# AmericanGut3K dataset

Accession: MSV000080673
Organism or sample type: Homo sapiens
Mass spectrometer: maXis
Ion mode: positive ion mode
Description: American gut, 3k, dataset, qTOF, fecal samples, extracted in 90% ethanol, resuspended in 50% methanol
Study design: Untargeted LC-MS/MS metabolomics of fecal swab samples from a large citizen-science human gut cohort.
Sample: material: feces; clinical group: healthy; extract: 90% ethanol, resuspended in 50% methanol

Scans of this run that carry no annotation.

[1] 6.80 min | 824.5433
255.231;32 256.237;19 595.331;12 820.588;26 821.592;15 824.544;999

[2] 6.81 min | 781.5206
779.514;999 781.520;110

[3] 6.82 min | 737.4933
735.488;999 737.495;107

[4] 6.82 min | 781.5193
551.304;14 779.513;999 781.521;108

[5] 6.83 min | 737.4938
735.488;999 737.493;106

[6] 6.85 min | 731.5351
89.059;70 119.084;15 133.086;57 134.089;10 135.113;16 137.138;10 177.113;23 255.231;999 256.234;174 265.161;11 344.287;10 377.260;16 507.279;16 589.515;29 590.522;15 669.482;10 671.392;14 713.500;85 714.513;27 715.503;16 731.535;245

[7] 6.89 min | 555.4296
89.059;33 133.084;36 177.112;17 255.231;999 256.235;158 257.239;17 537.402;125 538.399;59 539.408;12 555.428;77

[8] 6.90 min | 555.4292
89.059;32 133.085;28 177.111;20 255.231;999 256.235;148 257.239;12 537.399;254 538.403;75 539.402;13 555.429;108

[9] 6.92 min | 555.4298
89.060;23 117.090;14 133.085;35 177.110;30 221.140;16 255.231;999 256.233;206 257.241;21 327.201;18 387.309;21 431.335;10 537.401;178 538.403;54 552.268;16 553.273;11 553.349;27 555.424;72

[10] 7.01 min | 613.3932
81.068;21 105.073;22 115.086;122 171.107;21 189.164;33 199.132;36 199.166;23 215.089;28 215.128;49 219.169;21 313.284;24 344.760;22 351.296;28 352.017;23 352.269;30 356.876;21 357.316;21 359.158;26 475.247;47 550.344;21 562.885;21 590.309;21 593.527;32 610.351;60 610.371;72 611.358;36 611.538;236 613.392;999

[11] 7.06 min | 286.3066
171.178;77 182.846;56 244.128;68 284.295;59 286.305;999

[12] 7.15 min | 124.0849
107.061;31 124.086;999

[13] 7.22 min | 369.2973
128.109;72 164.934;102 184.185;65 189.160;106 237.822;65 242.116;68 276.123;130 276.977;55 281.098;55 305.173;55 335.227;65 369.293;999

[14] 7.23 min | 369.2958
95.085;81 133.097;107 147.066;65 157.006;75 175.130;65 272.932;78 276.182;85 309.275;72 322.885;163 355.066;98 367.259;68 367.323;81 369.296;999

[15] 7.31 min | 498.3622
81.070;93 89.060;41 111.081;43 117.091;36 134.095;58 139.156;48 183.000;36 199.163;56 216.927;41 220.130;47 239.215;36 239.241;81 241.132;50 254.138;76 283.262;999 284.269;121 323.293;40 359.213;38 377.208;56 379.283;41 401.215;47 435.315;51 458.346;36 492.322;36 492.826;43 495.292;37 496.320;137 496.578;36

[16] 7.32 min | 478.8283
85.101;29 89.060;86 91.064;26 98.976;32 107.066;35 117.089;30 133.084;65 171.137;36 173.025;29 177.112;80 182.164;32 188.106;30 210.119;68 219.130;36 239.236;64 283.165;35 283.262;999 284.177;26 284.259;81 285.266;35 293.721;26 313.274;41 373.730;47 435.094;28 443.360;31 449.843;32 470.305;28 476.811;28

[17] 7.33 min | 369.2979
117.067;76 165.160;48 167.139;58 231.054;51 349.274;86 369.299;999

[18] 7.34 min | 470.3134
83.084;108 85.098;102 89.066;104 113.136;65 117.094;59 125.135;52 133.083;172 151.074;59 153.162;50 157.082;52 177.108;75 202.137;49 204.114;47 214.137;77 239.233;45 283.263;999 284.269;54 285.157;50 289.161;61 327.286;50 329.235;52 339.655;47 387.779;68 426.326;54 427.262;47 467.370;54 467.543;63 470.316;129

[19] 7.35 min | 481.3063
84.081;10 87.042;13 97.103;12 109.099;10 133.086;14 156.075;10 177.113;44 179.069;9 188.107;14 199.168;14 239.233;15 252.173;11 283.262;238 284.264;72 285.274;10 300.820;11 307.222;9 329.733;19 351.199;10 381.892;11 470.311;10 478.319;25 479.346;25 481.307;999

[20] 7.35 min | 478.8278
81.062;117 89.059;394 98.981;242 101.098;101 123.115;82 124.079;109 126.057;129 133.083;101 145.098;94 177.117;98 188.103;90 197.137;125 199.169;98 210.122;129 223.157;94 239.235;234 276.154;121 283.261;999 284.267;156 351.200;121 365.164;82 373.257;98 373.988;82 435.365;164 437.090;164 474.668;121 477.268;86 478.834;191

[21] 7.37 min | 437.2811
83.083;77 89.061;132 90.060;74 98.983;999 117.089;60 128.064;57 133.085;201 135.092;57 173.020;57 199.128;125 204.180;81 205.209;105 215.125;38 221.140;65 267.178;57 282.286;38 283.262;668 284.267;316 294.234;77 318.193;46 377.259;57 378.264;46 383.282;57 417.269;43 435.306;41 437.281;877

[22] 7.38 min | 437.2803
89.060;89 95.083;90 96.088;37 98.984;719 113.125;32 116.996;135 123.117;32 128.154;55 133.088;61 135.002;44 137.129;37 174.075;37 177.111;40 182.108;32 235.237;32 239.222;43 267.123;40 283.262;234 284.264;101 285.281;35 294.242;64 321.216;32 377.262;104 378.254;66 417.338;52 435.284;61 435.334;78 437.287;999

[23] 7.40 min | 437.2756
89.066;130 95.088;71 98.984;999 123.044;100 125.131;53 137.127;82 141.090;88 146.060;91 267.137;103 267.173;47 377.218;47 377.276;103 378.261;56 434.487;59 435.024;71 435.313;80 437.279;758

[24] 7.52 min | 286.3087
85.101;52 284.293;113 284.335;66 286.308;999

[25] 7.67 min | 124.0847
83.060;43 124.087;999

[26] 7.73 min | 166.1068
83.061;51 84.043;98 90.056;76 124.085;999 125.092;143 148.088;138 149.074;73 149.098;56

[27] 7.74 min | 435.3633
84.077;31 97.105;37 98.983;999 99.116;24 116.994;98 124.073;45 125.097;24 127.072;31 140.044;39 155.104;29 177.112;27 201.133;30 209.154;24 267.178;126 268.781;25 275.971;41 283.259;57 285.146;26 317.245;24 329.156;24 330.170;46 359.303;25 375.342;30 418.337;25 433.258;25 433.286;24 433.328;64 435.363;37

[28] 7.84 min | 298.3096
81.071;67 109.103;64 151.110;55 177.107;49 245.222;70 256.259;313 258.279;116 282.065;67 298.313;999

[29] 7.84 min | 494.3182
85.101;241 87.060;171 89.063;253 98.982;212 123.115;135 149.130;129 155.014;247 171.135;364 175.091;176 177.107;423 199.173;188 214.140;141 219.181;106 227.203;141 247.055;100 267.182;135 291.259;141 297.277;411 311.294;999 313.305;129 322.096;135 350.210;200 431.388;123 436.358;123 466.362;159 491.501;112 492.450;153 494.314;482

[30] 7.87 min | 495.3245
86.103;19 87.042;30 89.059;129 98.985;57 109.097;17 131.069;19 132.068;30 133.085;233 146.091;19 155.101;38 175.096;17 177.111;107 189.089;21 221.134;48 229.044;30 254.142;28 263.157;17 265.159;40 267.268;36 301.059;20 311.294;648 312.298;172 313.301;35 363.226;17 399.360;19 451.038;27 492.720;17 495.322;999

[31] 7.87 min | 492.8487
80.053;53 89.059;300 115.073;76 133.087;169 168.110;53 177.118;195 221.138;71 259.114;53 260.256;93 265.169;53 269.296;42 303.136;42 308.192;49 311.295;999 312.298;229 324.208;60 351.207;53 353.216;45 362.282;55 415.248;45 433.838;49 435.342;42 436.248;45 441.266;45 445.313;60 448.707;47 450.919;47 492.845;47

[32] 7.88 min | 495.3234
89.059;96 95.085;11 98.982;17 99.078;12 125.100;11 133.085;75 155.010;16 161.118;14 166.088;16 175.094;18 177.110;62 190.157;11 199.121;11 221.140;16 222.039;15 243.151;11 244.165;13 267.175;17 267.269;19 311.294;322 312.295;95 345.227;13 353.222;15 365.264;15 468.298;12 492.349;12 493.549;18 495.323;999

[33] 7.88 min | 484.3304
87.037;112 111.079;85 133.084;88 151.147;81 168.186;91 173.153;224 177.109;98 186.135;85 188.103;207 195.125;98 210.104;125 217.144;88 232.132;176 254.142;203 289.029;102 291.136;102 301.871;112 309.277;75 311.264;146 311.294;999 312.294;318 349.246;102 355.317;81 387.278;98 481.266;146 481.422;81 482.403;81 482.544;105

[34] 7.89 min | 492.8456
89.058;354 99.080;198 133.088;567 144.075;227 155.008;241 157.121;149 162.903;177 163.151;177 178.119;269 208.165;128 221.139;184 229.049;142 247.062;184 255.228;170 267.161;213 295.271;156 303.148;170 311.143;163 311.294;999 312.292;305 369.258;262 419.223;163 422.826;135 437.230;262 439.855;248 488.174;128 490.403;170

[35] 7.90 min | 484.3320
81.029;191 84.092;159 87.052;155 113.136;88 117.088;96 118.024;119 124.081;147 125.129;80 151.151;88 155.005;76 177.110;96 188.105;430 254.141;151 267.266;72 268.272;76 283.170;76 311.295;999 312.269;84 312.301;227 313.295;167 351.189;147 465.411;68 466.453;76 481.349;358 481.542;123 482.347;171 482.453;88 484.331;115

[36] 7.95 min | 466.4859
83.085;699 101.056;749 109.099;749 119.089;874 126.017;799 145.100;500 147.117;899 161.132;574 177.113;549 201.161;524 214.153;524 215.217;549 217.158;474 227.024;924 229.226;699 238.246;999 243.280;599 248.095;699 323.271;474 338.023;549 399.361;424 463.331;400 463.412;500

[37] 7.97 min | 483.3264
191.179;79 227.194;67 245.105;46 267.149;58 309.276;79 402.784;63 411.404;48 464.342;48 467.311;41 480.426;48 480.540;89 481.282;41 483.329;999

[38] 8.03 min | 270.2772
146.097;74 254.247;61 270.281;999

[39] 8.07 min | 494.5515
95.088;685 98.980;628 116.995;971 133.101;485 148.089;856 157.117;657 173.106;714 190.119;942 243.294;571 269.102;657 286.262;685 294.313;628 309.187;542 311.286;457 325.290;571 389.042;599 433.329;485 435.368;599 453.117;485 474.370;542 475.393;628 476.414;514 491.298;685 491.523;599 492.299;628 492.555;999

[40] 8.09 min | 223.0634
107.089;225 137.961;200 142.931;375 150.095;212 155.972;437 159.945;200 163.081;337 165.053;300 175.981;237 177.953;250 190.993;262 196.975;350 200.975;250 201.972;300 204.073;237 209.012;400 223.062;999

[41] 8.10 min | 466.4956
96.088;41 99.081;33 100.081;24 122.100;47 123.114;45 126.026;36 133.081;42 147.115;59 169.023;27 177.125;39 222.086;35 229.156;24 231.210;36 242.247;83 271.117;33 298.084;53 299.068;29 321.711;44 341.283;83 372.096;29 393.194;30 464.417;53 466.497;999

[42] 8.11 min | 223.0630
135.108;87 137.963;120 138.960;95 153.978;124 155.971;204 156.105;91 156.983;186 165.055;153 177.955;62 181.122;77 182.955;102 190.998;91 207.029;69 207.118;87 209.013;139 210.014;84 223.061;999

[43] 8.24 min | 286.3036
113.062;293 167.139;293 229.208;244 261.888;353 284.300;999

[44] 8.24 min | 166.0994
83.057;100 106.901;73 124.086;690 144.975;94 149.078;64 149.831;64 150.065;51 166.098;999

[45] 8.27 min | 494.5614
81.028;43 95.085;56 98.983;193 111.110;41 155.012;39 155.121;59 189.091;46 216.945;32 229.056;54 242.279;48 266.291;39 271.167;58 294.312;30 303.221;67 342.091;41 375.253;48 417.177;52 433.276;74 433.340;84 435.358;43 436.353;45 478.409;32 491.421;30 492.217;46 492.441;39 492.495;32 492.551;37 494.566;999

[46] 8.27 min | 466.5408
81.067;449 97.102;521 107.081;420 114.090;246 123.084;564 123.115;579 126.021;478 135.119;955 149.130;304 159.113;333 163.141;637 189.167;362 199.172;289 215.216;434 227.201;710 235.082;304 242.285;304 256.262;246 264.136;304 270.270;275 316.146;550 341.281;405 421.365;275 448.387;304 449.122;478 464.292;347 464.429;999 464.472;507

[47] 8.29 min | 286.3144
85.100;81 99.085;102 189.097;96 244.114;60 246.140;75 265.881;75 283.348;108 284.300;161 286.312;999

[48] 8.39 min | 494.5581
85.103;333 95.089;408 98.983;827 109.100;301 116.986;301 118.999;355 152.010;355 155.013;999 173.015;204 229.050;204 242.283;204 270.317;430 298.830;204 311.316;215 387.363;269 421.366;183 430.360;236 433.237;269 435.356;183 448.240;226 453.359;484 491.381;236 492.519;408

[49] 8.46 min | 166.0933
84.044;68 124.086;863 125.067;54 166.095;999

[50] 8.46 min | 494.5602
83.086;50 93.066;57 98.983;100 100.046;67 174.021;43 175.148;50 201.860;67 205.093;76 215.110;76 231.136;60 237.160;79 239.152;155 242.171;45 247.242;67 263.275;53 267.166;84 271.169;60 285.807;45 304.208;81 329.826;88 349.801;43 410.351;50 435.353;155 453.334;62 491.361;53 491.447;67 492.550;93 494.566;999

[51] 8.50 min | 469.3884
105.068;83 126.018;69 128.023;80 147.114;69 166.077;110 177.167;56 205.109;69 217.191;45 220.174;59 267.216;72 290.142;56 311.296;80 313.131;67 326.279;69 400.432;59 422.006;67 463.246;48 466.293;53 466.440;152 466.534;679 467.055;56 467.336;190 467.501;139 467.537;684 469.388;999
